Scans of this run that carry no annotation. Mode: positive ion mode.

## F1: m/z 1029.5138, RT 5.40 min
# ProductMz, Height
110.0684, 403
147.0417, 219
159.0947, 285
226.1155, 466
271.0591, 338
293.0998, 279
356.1341, 274
373.1832, 230
413.0951, 211
451.2126, 451
469.2155, 443
561.2973, 342
563.2164, 213
1029.5138, 1000

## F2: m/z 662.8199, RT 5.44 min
# ProductMz, Height
120.0799, 43
128.1043, 36
129.1010, 101
173.1278, 374
174.1291, 43
201.1218, 112
230.0763, 57
240.1341, 30
263.1371, 1000
264.1407, 182
315.1644, 32
359.1148, 71
504.2784, 44
602.2388, 62

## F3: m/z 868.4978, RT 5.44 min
# ProductMz, Height
866.4830, 1000
868.4964, 980

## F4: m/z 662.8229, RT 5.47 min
# ProductMz, Height
120.0798, 105
129.1031, 227
136.0755, 159
169.0957, 103
173.1282, 328
174.1340, 161
185.0968, 95
201.1201, 258
202.1236, 96
226.1192, 137
230.0755, 122
240.1359, 119
263.1383, 1000
264.1421, 231

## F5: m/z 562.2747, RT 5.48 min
# ProductMz, Height
86.0943, 255
110.0674, 219
120.0797, 574
129.1013, 1000
147.0426, 214
183.1426, 255
201.1229, 301
230.0728, 224
244.0987, 260
263.1381, 776
276.1679, 270
343.1632, 306
391.2375, 224
560.3912, 417

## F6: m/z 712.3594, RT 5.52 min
# ProductMz, Height
110.0714, 107
120.0807, 119
129.1019, 109
173.1289, 118
183.1121, 117
201.1224, 172
263.1388, 1000
264.1405, 299
300.1194, 67
363.7088, 143
377.6995, 78
378.2061, 87
543.3105, 75
543.8094, 72

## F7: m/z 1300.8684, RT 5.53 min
# ProductMz, Height
130.0631, 201
145.0500, 331
163.0591, 261
183.1460, 438
271.2428, 187
284.1216, 171
325.1144, 842
326.1144, 260
1238.5133, 157
1239.1869, 210
1239.5262, 191
1275.1866, 200
1295.1823, 188
1300.8695, 1000

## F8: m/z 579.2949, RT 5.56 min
# ProductMz, Height
101.0724, 235
136.0751, 655
182.0818, 201
186.1244, 214
188.0692, 230
200.1423, 242
201.1230, 282
207.0675, 233
295.1611, 264
303.1283, 237
326.1051, 217
576.3909, 1000
577.3113, 214
577.3885, 776

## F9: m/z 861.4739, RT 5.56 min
# ProductMz, Height
129.1051, 528
173.1284, 659
182.0972, 523
283.1401, 540
290.1320, 625
301.1438, 534
318.1176, 1000
355.2003, 619
356.1847, 568
417.1874, 545
502.2610, 608
530.2564, 648
712.3942, 511
861.4642, 955

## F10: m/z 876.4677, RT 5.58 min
# ProductMz, Height
129.1001, 464
147.0428, 213
169.0947, 371
177.0493, 160
183.1506, 165
197.1375, 160
223.1721, 215
228.1360, 171
263.1367, 202
271.0696, 180
325.1201, 209
601.4174, 187
873.9654, 237
876.4698, 1000

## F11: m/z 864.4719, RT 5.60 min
# ProductMz, Height
86.0990, 22
120.0822, 21
129.1016, 54
136.0750, 17
173.1320, 17
203.0828, 21
245.1234, 17
484.2724, 18
576.1961, 17
860.4769, 138
861.4786, 142
862.4778, 93
862.7961, 52
864.4732, 1000

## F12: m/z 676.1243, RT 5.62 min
# ProductMz, Height
86.0967, 107
136.0753, 459
147.1131, 108
185.1647, 1000
186.1682, 167
199.1080, 531
201.1246, 207
211.1448, 110
213.1597, 707
214.1622, 150
227.1024, 786
228.1061, 126
244.0943, 100
326.1704, 294

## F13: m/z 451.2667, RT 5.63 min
# ProductMz, Height
85.0284, 60
129.0545, 68
147.0638, 32
147.1172, 40
157.1012, 40
159.1175, 31
253.1956, 152
254.1968, 39
271.2060, 99
272.2100, 39
396.3249, 113
414.3362, 1000
415.3385, 307
416.3410, 44

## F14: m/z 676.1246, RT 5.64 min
# ProductMz, Height
86.0960, 270
136.0750, 599
147.1112, 124
185.1646, 1000
186.1674, 141
199.1076, 607
201.1236, 287
211.1431, 127
213.1595, 832
227.1028, 974
228.1048, 116
229.1171, 140
326.1713, 249
594.8132, 138

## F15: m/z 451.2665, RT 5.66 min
# ProductMz, Height
85.0281, 62
121.1000, 49
126.1273, 40
129.0547, 78
133.1005, 50
145.0999, 59
147.1156, 44
157.1009, 45
253.1947, 198
271.2056, 144
396.3257, 105
414.3356, 1000
415.3388, 298
416.3445, 61

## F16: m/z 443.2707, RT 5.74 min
# ProductMz, Height
398.3420, 1000
399.3451, 259
400.3479, 41

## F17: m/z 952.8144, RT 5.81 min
# ProductMz, Height
145.0505, 169
147.0740, 226
163.0594, 260
175.0891, 248
203.0854, 238
255.2103, 125
271.2070, 159
294.1446, 177
381.3143, 169
399.3250, 269
706.4545, 167
852.5100, 1000
853.5132, 408
854.5184, 128

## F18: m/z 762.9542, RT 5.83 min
# ProductMz, Height
86.0963, 199
141.1022, 175
169.0972, 452
173.1285, 891
187.1441, 454
201.1239, 280
215.1390, 221
245.1863, 400
252.1343, 1000
270.1452, 556
383.2265, 190
514.3221, 459
631.8576, 210
640.8633, 179

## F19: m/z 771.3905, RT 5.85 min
# ProductMz, Height
120.0797, 580
129.1000, 260
136.0753, 602
187.1463, 265
199.1085, 450
201.1251, 292
217.1327, 592
227.1024, 307
245.1289, 420
311.1567, 258
329.1467, 369
575.3545, 1000
576.3640, 496
764.3622, 287

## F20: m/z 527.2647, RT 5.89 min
# ProductMz, Height
110.0713, 387
120.0806, 1000
129.1017, 63
166.0864, 420
173.1289, 418
174.1318, 63
201.1242, 63
217.1336, 314
245.1279, 165
253.0934, 256
338.1799, 159
368.1188, 103
414.1875, 66
470.7290, 77

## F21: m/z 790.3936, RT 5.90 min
# ProductMz, Height
110.0722, 246
173.1268, 332
217.1336, 812
245.1279, 1000
251.1048, 246
265.1552, 246
338.1831, 245
344.1949, 386
509.2728, 442
541.1846, 186
658.3136, 213
707.8507, 252
708.3561, 219
790.3875, 294

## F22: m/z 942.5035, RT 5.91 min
# ProductMz, Height
120.0803, 94
129.1023, 334
173.1288, 199
201.1227, 174
218.1501, 344
230.0774, 73
242.1868, 97
245.1278, 115
331.2347, 110
344.1983, 143
478.2998, 101
491.2615, 91
821.4885, 119
942.5017, 1000

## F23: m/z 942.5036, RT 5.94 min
# ProductMz, Height
120.0784, 123
129.1023, 275
173.1285, 185
201.1214, 206
218.1497, 373
245.1286, 230
331.2342, 100
344.1972, 171
491.2666, 99
821.4846, 134
938.5101, 272
939.5134, 423
940.5209, 252
942.5027, 1000

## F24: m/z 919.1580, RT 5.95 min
# ProductMz, Height
136.0746, 188
145.0509, 209
183.1476, 276
187.0692, 145
211.1459, 249
253.1924, 202
254.1969, 124
255.2094, 227
271.0589, 170
383.3297, 510
401.3425, 141
545.3852, 138
909.4828, 194
919.1622, 1000

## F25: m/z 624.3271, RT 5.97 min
# ProductMz, Height
129.1018, 63
173.1287, 142
201.1225, 42
217.1329, 83
245.1290, 105
344.1962, 81
393.9683, 50
455.9872, 37
475.9924, 43
477.9885, 75
491.2607, 46
540.0048, 149
558.0160, 48
622.0281, 1000

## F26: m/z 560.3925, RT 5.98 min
# ProductMz, Height
86.0963, 46
98.0956, 66
110.0703, 96
120.0806, 115
129.1031, 84
136.0710, 46
139.0846, 41
169.1615, 50
219.1428, 42
253.1244, 47
317.6967, 49
493.8453, 42
558.1772, 43
560.3920, 1000

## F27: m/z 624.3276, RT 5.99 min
# ProductMz, Height
129.1027, 37
173.1276, 66
217.1327, 31
245.1284, 62
344.1963, 35
393.9705, 35
455.9889, 45
475.9914, 35
477.9894, 51
540.0054, 139
558.0172, 50
622.0283, 1000

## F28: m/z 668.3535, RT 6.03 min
# ProductMz, Height
84.0839, 489
120.0797, 826
129.1015, 1000
136.0746, 727
172.0714, 297
173.1317, 297
217.1340, 568
218.1501, 737
219.1480, 363
226.1165, 347
245.1283, 687
344.1952, 824
394.2118, 340
491.2633, 387

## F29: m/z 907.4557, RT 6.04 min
# ProductMz, Height
260.1980, 356
301.1155, 349
487.3203, 421
530.2310, 396
539.2378, 401
631.7761, 369
673.3864, 1000
674.3882, 470
697.2997, 417
697.7950, 417
772.4528, 725
818.3596, 351
861.4009, 401
900.5163, 671

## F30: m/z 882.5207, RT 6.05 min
# ProductMz, Height
87.0600, 32
98.0076, 32
120.0785, 51
129.1045, 54
169.0589, 31
169.1366, 31
203.0858, 39
217.1318, 48
218.1425, 38
245.1332, 44
271.0582, 52
879.8868, 41
880.5058, 135
882.5215, 1000

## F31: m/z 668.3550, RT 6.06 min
# ProductMz, Height
88.0368, 281
120.0792, 556
129.1025, 875
136.0760, 850
201.1227, 479
217.1342, 629
218.1512, 434
244.1288, 294
245.1291, 1000
247.1444, 640
331.2358, 322
344.1989, 382
491.2611, 378
577.3638, 283

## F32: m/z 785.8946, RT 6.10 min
# ProductMz, Height
120.0804, 173
166.0864, 250
173.1289, 659
201.1235, 309
217.1338, 726
219.1485, 132
245.1288, 1000
246.1313, 161
265.1552, 363
344.1978, 417
509.2751, 499
510.2788, 217
580.2839, 158
580.7862, 114

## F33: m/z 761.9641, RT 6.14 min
# ProductMz, Height
86.0968, 597
120.0821, 349
129.1011, 444
133.0631, 362
157.1333, 336
173.1286, 548
185.1275, 444
240.1670, 506
245.1283, 607
245.1859, 1000
268.1649, 816
381.2491, 362
512.3384, 814
622.0343, 473

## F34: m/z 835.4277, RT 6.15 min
# ProductMz, Height
120.0804, 153
166.0867, 133
173.1285, 182
183.1131, 111
201.1234, 247
217.1333, 606
245.1286, 1000
246.1312, 185
265.1537, 414
282.1819, 103
344.1962, 540
509.2744, 613
510.2769, 188
629.8165, 101

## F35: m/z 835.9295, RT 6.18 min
# ProductMz, Height
86.0959, 133
120.0785, 179
166.0860, 119
173.1291, 192
201.1221, 160
217.1337, 580
218.1347, 111
245.1276, 1000
265.1563, 396
282.1810, 273
344.1983, 362
345.1992, 112
509.2726, 277
510.2781, 126

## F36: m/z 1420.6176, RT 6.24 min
# ProductMz, Height
116.0691, 271
129.1076, 275
136.0706, 207
217.1279, 179
245.1312, 268
257.2047, 195
325.1134, 191
360.1983, 191
1312.6428, 188
1381.9561, 188
1382.6846, 219
1383.2919, 184
1395.3540, 181
1420.6145, 1000

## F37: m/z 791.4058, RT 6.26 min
# ProductMz, Height
120.0799, 767
129.1013, 436
136.0749, 624
166.0867, 636
167.0888, 253
217.1330, 926
218.1356, 287
245.1289, 1000
246.1332, 255
263.0990, 256
265.1551, 527
344.1948, 363
504.2817, 287
509.2750, 487

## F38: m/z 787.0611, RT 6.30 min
# ProductMz, Height
120.0806, 656
129.1012, 292
136.0756, 420
166.0849, 875
217.1329, 1000
218.1363, 209
245.1289, 860
246.1307, 258
263.1000, 230
265.1551, 590
344.1960, 460
474.1817, 188
509.2761, 497
510.2755, 162

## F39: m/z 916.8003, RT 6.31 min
# ProductMz, Height
228.1348, 398
260.1978, 474
301.1118, 353
631.7751, 447
673.3873, 1000
674.3927, 392
761.8212, 434
762.3220, 333
772.4523, 785
773.4588, 336
818.3619, 318
874.9045, 336
900.5130, 811
901.5176, 443

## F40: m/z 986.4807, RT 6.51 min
# ProductMz, Height
84.0439, 172
85.0268, 177
120.0786, 182
145.0502, 743
145.0768, 172
149.1302, 213
163.0619, 835
181.0766, 152
289.0894, 468
325.1138, 1000
326.1137, 175
485.7704, 154
614.3304, 159
983.0162, 190

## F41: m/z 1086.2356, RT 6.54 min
# ProductMz, Height
101.0745, 304
116.0703, 1000
126.0550, 279
136.0724, 221
138.0535, 379
143.1182, 203
201.1227, 183
229.1525, 460
264.1105, 181
270.1746, 188
298.1786, 181
746.5629, 181
1053.4877, 186
1086.2207, 382

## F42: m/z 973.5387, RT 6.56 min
# ProductMz, Height
145.0476, 374
157.1367, 287
163.0598, 566
204.0821, 255
226.1272, 221
289.0879, 208
300.1476, 245
326.1194, 311
326.1717, 195
401.2000, 184
765.0800, 287
870.4229, 205
966.8239, 216
973.5387, 1000

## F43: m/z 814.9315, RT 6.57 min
# ProductMz, Height
120.0804, 939
185.1627, 573
229.1175, 1000
244.0903, 377
247.1238, 420
258.1104, 336
276.1337, 799
357.1773, 639
358.1313, 372
375.1878, 631
456.2396, 476
538.3212, 379
554.2963, 351
570.2861, 527

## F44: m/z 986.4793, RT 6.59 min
# ProductMz, Height
85.0318, 141
145.0480, 751
163.0598, 869
164.0673, 324
171.1115, 169
271.0842, 219
289.0886, 181
303.2310, 237
325.1132, 1000
326.1141, 237
326.2013, 147
327.1238, 165
831.8082, 169
870.4332, 125

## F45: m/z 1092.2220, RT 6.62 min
# ProductMz, Height
116.0706, 1000
120.0788, 317
136.0760, 194
138.0575, 150
187.1462, 251
204.0871, 170
229.1198, 167
229.1561, 427
357.1821, 160
456.2478, 203
570.2822, 193
571.2875, 170
825.9253, 209
994.5181, 171

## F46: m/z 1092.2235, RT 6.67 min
# ProductMz, Height
82.0345, 151
113.0728, 151
116.0705, 1000
120.0842, 232
136.0759, 257
138.0535, 170
180.1146, 147
187.1451, 374
201.1211, 172
229.1548, 226
237.1266, 226
255.2146, 214
869.0620, 145
1092.2097, 222

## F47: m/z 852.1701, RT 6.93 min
# ProductMz, Height
86.0909, 380
116.0683, 1000
120.0796, 475
131.0796, 364
157.0704, 335
187.1476, 405
201.1237, 504
202.1175, 331
215.1385, 368
217.1350, 417
242.1123, 446
269.1262, 355
829.5775, 347
829.9537, 430

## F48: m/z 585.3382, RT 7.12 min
# ProductMz, Height
98.9883, 72
123.1168, 148
159.0641, 221
183.1463, 64
185.1662, 74
189.0965, 60
202.1071, 97
216.1236, 1000
217.1246, 102
242.1392, 94
259.0824, 68
324.2186, 62
425.1476, 70
585.3387, 109

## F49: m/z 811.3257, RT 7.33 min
# ProductMz, Height
86.0997, 50
102.0564, 44
119.0601, 42
129.1047, 97
130.0590, 46
282.3487, 40
409.1627, 1000
409.7170, 58
410.1629, 355
411.1689, 58
425.1484, 969
426.1487, 166
427.1382, 94
681.6966, 55

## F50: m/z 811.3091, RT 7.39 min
# ProductMz, Height
101.0712, 41
138.0640, 37
336.1520, 39
409.1636, 65
410.1611, 47
411.2715, 52
425.1360, 1000
425.2677, 39
425.7107, 57
426.1384, 282
427.1352, 133
428.1336, 47
443.2242, 41
696.0005, 45

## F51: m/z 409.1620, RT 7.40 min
# ProductMz, Height
103.0511, 37
120.0798, 30
125.0234, 37
140.8983, 28
150.9350, 35
181.1044, 43
223.1551, 39
245.1435, 30
289.1053, 92
366.3593, 54
385.7133, 51
395.1145, 34
405.3091, 29
409.1604, 1000

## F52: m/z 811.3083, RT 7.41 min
# ProductMz, Height
110.0728, 193
126.0639, 157
129.1034, 171
156.0828, 103
157.1004, 115
269.1492, 103
365.1842, 105
409.1675, 182
425.1328, 1000
426.1386, 284
427.1331, 125
427.2462, 107
573.6208, 115
767.6749, 105

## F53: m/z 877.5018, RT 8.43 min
# ProductMz, Height
104.1080, 146
197.1674, 60
204.0415, 59
357.1807, 59
428.2411, 80
483.2415, 61
484.2510, 65
542.3250, 198
543.3453, 56
555.1703, 59
603.8285, 55
826.9297, 59
869.6006, 55
877.5052, 1000

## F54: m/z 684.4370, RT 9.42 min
# ProductMz, Height
111.0505, 115
131.0710, 87
171.0857, 87
177.0324, 83
178.0763, 81
223.1551, 93
238.1920, 95
302.8787, 80
325.9861, 81
420.9650, 100
539.9995, 125
585.5831, 89
622.0254, 307
684.4349, 1000

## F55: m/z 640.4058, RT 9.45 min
# ProductMz, Height
113.0691, 138
129.1049, 106
157.1379, 113
203.9423, 98
244.9849, 95
256.9123, 93
305.0246, 93
338.8185, 95
424.2187, 95
425.0259, 126
477.0886, 88
489.1505, 111
625.1257, 93
640.4123, 1000

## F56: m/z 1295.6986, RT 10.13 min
# ProductMz, Height
162.0785, 227
261.0382, 229
298.2782, 134
536.2897, 101
536.5021, 1000
537.5066, 559
538.5121, 201
598.1321, 428
599.1515, 119
616.4557, 99
760.1931, 192
1133.6404, 168
1134.6548, 148
1295.7030, 227

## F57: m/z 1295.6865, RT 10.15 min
# ProductMz, Height
162.0736, 120
243.0280, 97
261.0406, 248
536.5048, 1000
537.5049, 461
540.4603, 95
598.1440, 219
599.1410, 254
648.6431, 97
760.1797, 176
1133.6421, 209
1135.6165, 101
1171.8173, 128
1295.6744, 130

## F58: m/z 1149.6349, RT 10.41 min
# ProductMz, Height
162.0764, 143
261.0367, 178
280.2614, 38
437.0707, 57
534.4880, 53
552.4987, 1000
553.5029, 288
554.5068, 72
598.1361, 119
599.1407, 32
1149.6313, 165

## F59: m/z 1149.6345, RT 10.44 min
# ProductMz, Height
162.0758, 141
261.0384, 162
534.4898, 44
552.4993, 1000
553.5011, 323
554.5053, 61
598.1385, 161
599.1495, 45
1149.6371, 152

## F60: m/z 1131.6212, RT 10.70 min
# ProductMz, Height
162.0789, 191
261.0358, 133
262.2542, 186
437.0705, 125
516.4742, 427
517.4800, 236
518.4874, 121
534.4859, 1000
535.4956, 223
598.1332, 263
599.1707, 120
776.4984, 184
952.5437, 115
1131.6238, 275

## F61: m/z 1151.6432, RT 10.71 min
# ProductMz, Height
162.0777, 303
192.0913, 102
261.0372, 214
300.2868, 124
412.7727, 78
459.0530, 129
552.5058, 93
554.5158, 1000
555.5146, 359
556.5219, 112
598.1362, 105
599.1390, 89
620.1226, 100
1151.6477, 264

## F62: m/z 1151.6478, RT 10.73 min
# ProductMz, Height
162.0748, 266
206.9172, 60
244.1046, 53
261.0381, 164
338.1215, 111
553.4919, 53
554.4093, 53
554.5126, 1000
555.5190, 231
556.5186, 135
598.1432, 115
599.1448, 79
620.1237, 69
1151.6373, 174

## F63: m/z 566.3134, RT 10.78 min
# ProductMz, Height
98.9912, 105
114.0554, 62
133.1023, 93
144.0649, 115
162.0770, 183
245.2276, 91
261.0350, 180
262.2524, 1000
263.2576, 454
282.2743, 67
296.2626, 88
486.4692, 62
516.4763, 268
517.4781, 103

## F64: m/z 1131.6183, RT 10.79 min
# ProductMz, Height
162.0762, 267
261.0377, 312
262.2540, 260
516.4756, 478
517.4775, 259
534.4869, 1000
535.4894, 461
536.4903, 106
598.1401, 276
599.1378, 98
776.5075, 110
952.5430, 149
953.5426, 101
1131.6215, 231

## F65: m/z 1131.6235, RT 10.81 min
# ProductMz, Height
162.0761, 337
245.2256, 78
261.0372, 226
262.2517, 399
263.2573, 80
516.4766, 559
517.4790, 313
534.4869, 1000
535.4878, 444
598.1368, 352
776.5037, 80
952.5394, 138
953.5390, 86
1131.6217, 294

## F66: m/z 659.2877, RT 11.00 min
# ProductMz, Height
133.0842, 42
145.0661, 44
147.1185, 50
159.0103, 74
291.2413, 62
298.9536, 45
392.1705, 48
581.2560, 51
582.2326, 53
583.2465, 129
585.2505, 49
639.3170, 66
640.3021, 43
659.2881, 1000

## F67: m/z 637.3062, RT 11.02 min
# ProductMz, Height
147.1168, 80
239.0471, 69
295.1111, 30
337.0243, 375
338.0269, 55
393.0861, 425
394.0898, 66
469.1179, 86
525.1801, 411
526.1833, 128
581.2429, 1000
582.2458, 344
583.2482, 75
637.3048, 296

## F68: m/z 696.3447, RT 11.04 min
# ProductMz, Height
147.1146, 62
337.0271, 103
393.0851, 146
394.0941, 44
525.1765, 128
526.1880, 42
581.2426, 492
582.2487, 138
583.2520, 91
637.3043, 287
638.3057, 105
639.3193, 49
659.2858, 1000
677.2957, 40

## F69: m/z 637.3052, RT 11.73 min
# ProductMz, Height
83.0497, 97
129.1002, 89
147.1122, 89
215.1429, 92
239.0472, 134
244.8757, 90
271.2045, 82
276.8792, 87
385.7443, 97
449.1473, 352
450.1639, 102
581.2404, 252
582.2435, 110
637.3045, 1000

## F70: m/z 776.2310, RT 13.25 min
# ProductMz, Height
223.0609, 440
225.0644, 183
266.9972, 358
281.0524, 241
282.0555, 218
285.0095, 305
299.0631, 339
355.0676, 1000
356.0680, 301
357.0698, 177
359.0293, 227
371.0987, 301
372.1031, 218
429.0836, 362

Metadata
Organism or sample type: Solanum tuberosum
Mass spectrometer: maXis Impact
Material: potato tuber
Treatment: Steamed
Strain: All Red
Method: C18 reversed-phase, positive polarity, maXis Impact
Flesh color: Red
Study: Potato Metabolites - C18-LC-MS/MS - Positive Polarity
